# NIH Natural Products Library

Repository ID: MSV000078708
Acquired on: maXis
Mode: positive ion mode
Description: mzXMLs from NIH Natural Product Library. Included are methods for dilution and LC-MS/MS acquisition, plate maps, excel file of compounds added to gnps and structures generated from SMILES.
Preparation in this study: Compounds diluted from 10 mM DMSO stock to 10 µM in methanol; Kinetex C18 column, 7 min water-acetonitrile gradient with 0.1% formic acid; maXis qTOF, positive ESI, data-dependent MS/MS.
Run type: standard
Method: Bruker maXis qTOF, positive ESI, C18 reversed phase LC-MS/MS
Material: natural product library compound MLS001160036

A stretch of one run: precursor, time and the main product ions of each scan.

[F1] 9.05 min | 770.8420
753.2607:14|736.4495:9|629.4343:12|511.4078:12|510.7104:11|430.9096:11|420.8812:12|321.8534:9|298.9186:11|270.2442:10|226.9539:100|185.1189:12|158.9665:32|126.8949:9

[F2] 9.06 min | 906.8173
554.9753:14|537.4037:32|514.8026:17|495.2401:15|430.9127:30|390.2367:15|362.9294:35|360.3535:19|311.3019:27|226.9556:100|205.9827:21|172.1086:14|158.9667:24|121.9555:14

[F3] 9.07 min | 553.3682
551.7021:26|551.6340:52|551.4174:46|551.3998:30|550.7022:23|550.6260:100|518.3575:23|447.9236:29|337.2325:26|313.1819:64|270.2701:27|183.1714:23|176.0393:23|156.1487:27

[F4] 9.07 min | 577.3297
577.3334:31|542.8604:14|411.1458:18|409.1466:52|311.9786:12|278.2762:12|243.9718:12|242.9585:61|240.9612:100|222.9501:35|196.9487:15|178.9401:12|170.9361:31|168.9393:20

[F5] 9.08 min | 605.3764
568.3181:5|540.3943:7|539.3987:11|538.4000:34|537.3955:100|504.7856:5|369.2121:6|301.0275:5|265.9572:6|248.9995:5|226.9454:5|201.1663:5|149.0512:5|129.9826:5

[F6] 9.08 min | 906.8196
833.0521:19|653.2631:17|498.9136:19|430.9164:21|363.9240:18|362.9227:62|307.1148:19|300.2062:18|294.9328:30|243.9408:23|226.9508:100|225.0515:17|158.9640:33|148.0663:17

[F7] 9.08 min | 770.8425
726.9841:15|705.5400:14|705.4977:16|653.8228:14|362.9284:26|242.9657:17|228.9557:14|227.9556:15|226.9532:100|189.9537:18|159.9670:14|158.9918:14|158.9644:63|145.9620:15

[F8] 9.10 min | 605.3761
603.4411:10|603.3848:7|540.4291:9|540.3896:7|539.3980:21|538.4008:57|537.3974:100|459.6893:8|369.2075:14|268.9794:8|226.9469:13|158.9694:8|149.0513:7|111.0559:7

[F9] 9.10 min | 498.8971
496.8313:31|442.1425:36|391.2319:33|329.1894:38|254.1261:38|226.9523:100|185.0863:36|184.8806:34|182.8888:36|160.9681:50|159.9647:27|158.9645:73|157.9972:34|123.1165:38

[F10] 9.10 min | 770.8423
704.5472:11|667.2504:11|578.3262:12|567.2753:11|543.4500:12|413.2843:11|409.1475:15|362.9221:16|294.9365:16|255.1011:11|226.9541:100|223.0913:12|175.0453:15|158.9658:48

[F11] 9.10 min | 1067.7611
960.6808:7|556.3764:9|555.3599:19|554.3773:34|553.3712:100|552.4118:7|551.4136:14|538.3972:14|537.3900:32|316.1975:7|313.2211:7|313.1795:26|242.9224:9|226.9526:10

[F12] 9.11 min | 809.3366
807.5698:13|805.5384:13|642.1406:15|539.3876:14|538.6862:13|537.4022:61|401.9371:14|295.1382:14|294.1782:14|265.9672:12|226.9507:100|184.8887:13|158.9648:48|134.9996:13

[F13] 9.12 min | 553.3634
551.8335:25|551.6287:86|551.3654:47|550.9315:18|550.6221:100|448.2736:20|397.2861:20|353.1919:27|313.1847:51|311.3183:26|298.3508:23|169.9974:30|160.0880:23|158.9643:27

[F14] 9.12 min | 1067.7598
735.4341:5|556.3896:6|555.3712:20|554.3713:35|553.3701:100|551.4120:14|538.4282:6|538.3958:7|537.3950:14|313.1819:7|226.9557:6|216.9255:4

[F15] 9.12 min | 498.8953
496.3313:70|384.2715:20|382.2376:29|320.8685:25|307.1395:25|298.3094:27|294.9364:35|252.8934:26|226.9525:25|185.1215:22|184.8806:31|158.9640:100|156.9482:24|111.0077:26

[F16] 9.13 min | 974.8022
972.6956:34|657.4109:30|538.3926:40|537.3884:46|458.3417:28|430.9057:35|425.9429:30|370.9024:30|362.9247:49|294.9413:29|257.9509:34|230.9418:30|226.9519:100|104.0168:28

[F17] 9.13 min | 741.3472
739.4884:30|738.5000:75|538.3951:28|378.3254:29|354.3449:28|322.8752:25|265.9587:25|264.9243:31|240.9628:31|226.9504:60|210.0818:30|159.9697:58|158.9644:100|156.9831:33

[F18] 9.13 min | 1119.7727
540.3956:5|539.3971:13|538.3986:34|537.3950:100|158.9684:4

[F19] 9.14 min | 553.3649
551.6226:24|551.3654:36|550.6348:100|518.3347:31|498.2557:34|482.9197:24|313.1819:26|312.1719:30|298.3546:34|272.1677:25|263.1905:22|262.0552:30|158.9642:37|135.9144:39

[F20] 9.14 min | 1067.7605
556.3679:5|555.3649:13|554.3748:31|553.4956:5|553.3689:100|552.4112:7|538.3998:6|537.3914:23|314.1901:7|313.1859:8|313.0869:4

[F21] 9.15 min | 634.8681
598.8897:17|563.3516:17|537.4084:23|523.3355:17|377.1954:17|326.2992:19|283.2718:20|253.1147:19|226.9534:40|159.9695:19|158.9640:100|124.0367:20|123.0920:28|102.0510:27

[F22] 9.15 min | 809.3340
539.4341:30|538.4106:27|537.4001:81|535.4568:23|295.1549:21|265.9652:21|261.9102:27|234.9878:21|232.1135:27|226.9500:100|226.9153:21|158.9648:78|149.0219:21|128.9544:23

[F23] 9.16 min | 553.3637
551.6313:52|551.4189:55|551.3610:25|550.6255:100|542.2715:30|531.9257:23|518.3256:26|313.1996:26|298.3572:61|256.2433:26|247.0935:29|226.9573:28|185.8884:30|175.1136:26

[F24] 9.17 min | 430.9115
429.3171:64|429.2740:31|340.3646:26|313.3053:35|311.2933:100|311.2618:36|305.1333:41|252.8773:34|226.9543:45|158.9661:65

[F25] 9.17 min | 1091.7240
580.3368:20|579.3297:38|578.3369:24|577.3339:100|538.3978:7|537.3942:10|412.1488:8|411.1471:21|410.1501:6|409.1473:25|362.9190:8|242.9578:14|240.9599:15|213.8980:6

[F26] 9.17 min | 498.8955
497.1280:17|496.4626:27|493.8805:9|414.2960:25|381.2612:18|381.2107:20|342.2546:20|226.9543:100|173.1334:27|162.9410:21|158.9664:34|150.9549:22

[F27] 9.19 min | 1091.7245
580.3398:23|579.3318:73|578.3384:56|577.3342:100|576.6955:12|411.1465:22|410.1506:9|409.1504:56|403.4431:7|306.8952:11|243.9598:9|242.9610:9|240.9607:31|186.9540:11

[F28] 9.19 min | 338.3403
324.1284:70|311.1535:82|308.1416:68|256.2661:77|200.8619:86|180.0576:77|155.1409:100|143.1457:89|102.0874:73|95.1140:89|95.0888:80

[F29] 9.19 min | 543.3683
541.8369:44|540.3998:100|509.1870:50|331.1074:77|303.0896:41|292.0997:41|261.0160:45|241.0124:43|195.0709:42|180.9476:54|164.9453:50|164.9292:62|162.9346:62|141.1643:53

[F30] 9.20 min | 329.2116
234.9517:30|230.9925:25|222.9934:24|218.9785:30|216.9789:31|186.9731:27|182.9427:38|180.9470:100|162.9339:77|148.9246:24|144.9383:27|134.9412:38|116.9312:35|102.9184:36

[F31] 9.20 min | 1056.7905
540.4001:13|539.3992:58|538.4006:100|537.3964:92

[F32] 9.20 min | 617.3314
579.3306:24|578.3259:26|577.3307:45|411.1591:30|409.1454:41|330.1102:18|288.0661:18|242.9601:53|240.9587:100|218.9998:27|218.9653:22|190.9648:23|182.9405:30|162.9355:22

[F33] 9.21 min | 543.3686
540.3824:34|331.1017:55|329.1078:27|275.0674:30|259.0344:36|220.9760:36|218.9974:27|217.9997:26|208.9824:27|206.9849:30|182.9415:47|180.9477:86|162.9377:100|134.9402:40

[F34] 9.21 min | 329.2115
230.9971:31|220.9813:38|218.9954:36|216.9861:36|194.9264:40|184.9444:37|182.9437:82|180.9467:100|164.9365:46|162.9392:77|146.9372:71|140.9869:32|136.9444:34|134.9425:72

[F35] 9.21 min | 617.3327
579.3358:26|578.3395:34|577.3375:49|411.1471:25|409.1599:22|331.1151:29|329.1090:41|275.0463:23|247.0093:23|242.9601:55|240.9608:100|230.9982:24|164.9303:24|162.9353:27

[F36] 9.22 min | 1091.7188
580.3326:8|579.3317:64|579.1496:5|578.3339:49|577.3339:100|411.1401:19|410.1493:5|409.1492:34|371.8882:5|242.9580:16|241.9648:7|240.9589:20|226.9526:5|222.9456:6

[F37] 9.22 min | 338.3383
329.1027:100|305.6658:46|256.2627:67|201.8643:61|198.9314:30|189.0087:46|166.0939:76|155.8431:41|133.8597:61

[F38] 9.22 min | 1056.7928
540.3970:12|539.3983:45|538.4001:100|537.3964:87

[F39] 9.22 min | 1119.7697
1003.1973:5|607.3217:5|539.4037:12|538.3961:26|538.3134:4|537.3951:100|537.1813:6|536.3835:5|531.2655:5|507.7595:4|490.6928:6|421.9065:5|234.9698:5|233.0304:4

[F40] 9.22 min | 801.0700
677.3805:46|544.8836:48|544.8508:51|544.3798:100|543.8787:54|543.3687:67|459.8016:48|329.1103:71|234.9572:51|220.9981:56|220.9766:57|218.9990:49|202.9674:60|180.9519:64

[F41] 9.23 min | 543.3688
540.4062:31|329.1093:33|245.0124:27|231.0060:56|222.9703:30|218.9973:43|204.9637:28|202.9678:37|182.9442:42|180.9455:100|164.9352:42|162.9362:46|148.9384:27|134.9394:31

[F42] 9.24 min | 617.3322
579.3339:38|578.3358:33|577.3359:75|409.1490:30|331.1129:31|261.0231:25|242.9588:55|241.9607:30|240.9598:100|232.9972:29|222.9498:46|196.9460:25|168.9394:33|162.9363:37

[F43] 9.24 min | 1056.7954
540.3999:12|539.3987:39|538.3995:100|537.3958:84

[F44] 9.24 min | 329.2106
236.9858:40|230.9889:38|220.9703:38|218.9790:45|208.9843:53|182.9458:37|180.9441:100|178.9361:36|173.0261:36|164.9334:54|162.9389:80|144.9404:61|136.9366:82|134.9409:44

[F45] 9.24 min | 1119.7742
854.5469:4|676.7224:4|608.4183:6|539.4021:16|538.3937:26|537.3954:100|496.8487:5|442.1338:4|417.9217:5|405.1553:5|402.8871:5|287.2014:4|253.9673:4|129.9895:5

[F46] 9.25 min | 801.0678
752.3635:34|749.3771:60|679.3416:42|677.3466:34|545.3654:42|544.3710:54|543.8714:62|543.3735:100|537.3922:33|511.1585:34|509.1602:33|460.2840:38|403.1479:33|329.1149:43

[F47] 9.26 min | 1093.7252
582.3353:12|581.3530:17|580.3326:36|579.3338:73|578.3323:68|577.3368:100|523.2134:10|411.1471:15|410.1403:13|409.1480:48|242.9578:13|241.9649:11|240.9590:30|226.9530:9

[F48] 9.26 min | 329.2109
230.9934:42|224.9861:50|218.9827:35|186.9948:36|183.9536:34|180.9469:83|164.9325:100|162.9350:70|146.9413:40|146.9135:39|134.9422:98|130.9467:31|118.9281:41|116.9280:44

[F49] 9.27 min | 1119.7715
661.6638:9|609.3204:10|539.3958:11|538.3959:53|537.3946:100|536.8448:8|530.6466:10|470.8079:10|469.8109:12|440.0985:10|438.9553:10|320.8579:13|209.0648:8|158.9594:9

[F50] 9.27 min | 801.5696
758.7769:40|749.3375:68|623.7697:39|543.8641:46|543.3645:100|459.2755:39|252.9790:46|240.9629:40|236.9449:42|234.9851:66|230.9970:36|222.9814:38|190.9372:54|188.9841:36

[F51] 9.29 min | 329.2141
273.0436:38|245.0238:58|236.9814:31|231.0002:55|208.9828:33|204.9640:44|180.9454:47|162.9352:100|160.9187:33|152.9496:36|146.9375:44|136.9397:31|134.9435:42|116.9338:75

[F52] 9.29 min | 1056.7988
541.3995:5|540.3978:19|539.3975:67|538.3995:100|537.3945:96

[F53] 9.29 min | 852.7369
538.3949:39|537.3959:100|525.5419:54|503.8247:40|338.3464:49|318.8998:38|308.8858:42|306.8917:39|226.9605:37|224.2103:37|195.9724:40|191.1736:38|183.1310:50|132.0466:45

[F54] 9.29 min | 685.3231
683.3970:48|681.4733:34|670.4980:37|538.3840:38|537.3902:100|537.0842:39|507.9027:34|484.7105:35|451.1730:50|436.7268:54|359.0282:58|212.1523:40|173.0815:56|116.9847:38

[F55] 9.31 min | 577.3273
498.2430:34|413.1427:28|411.1629:34|411.1144:33|410.1682:38|409.1600:41|242.9752:31|242.9504:32|240.9594:100|189.0661:35|180.9426:43|171.1047:43|168.9326:30|135.8798:28

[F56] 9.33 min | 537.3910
537.3945:100|530.1147:3|470.0480:3|403.1949:3|353.2256:4|345.1367:3|299.7859:3|257.0694:3|253.0074:3|243.9316:3|218.9224:4|144.9611:5|133.0297:4|124.8962:3

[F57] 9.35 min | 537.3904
537.3953:100|535.3330:5|403.1852:5|397.7781:5|376.4540:4|369.2042:5|348.1492:4|244.8214:4|236.9908:4|234.9990:7|228.9016:5|216.9832:9|117.0214:5|106.9974:5

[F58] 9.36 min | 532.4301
403.2008:36|401.2988:40|386.1718:34|385.1723:100|384.8413:39|331.8089:43|292.8994:37|234.9931:34|218.9901:36|216.9796:61|143.0137:28|135.0088:30|123.1164:30|105.0015:32

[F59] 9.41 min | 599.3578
596.3882:43|551.4349:41|523.7266:47|492.7881:50|471.3164:43|403.1885:44|403.1719:57|385.1780:56|250.9374:72|236.9841:42|234.9970:100|216.9897:83|186.8337:39|180.9796:41

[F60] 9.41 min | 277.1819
264.8525:52|232.9205:45|216.9914:57|205.9593:48|174.8975:44|171.9724:56|165.9037:48|162.9730:51|148.9878:44|144.9648:100|134.9508:55|126.9530:84|124.9426:51|99.9865:48
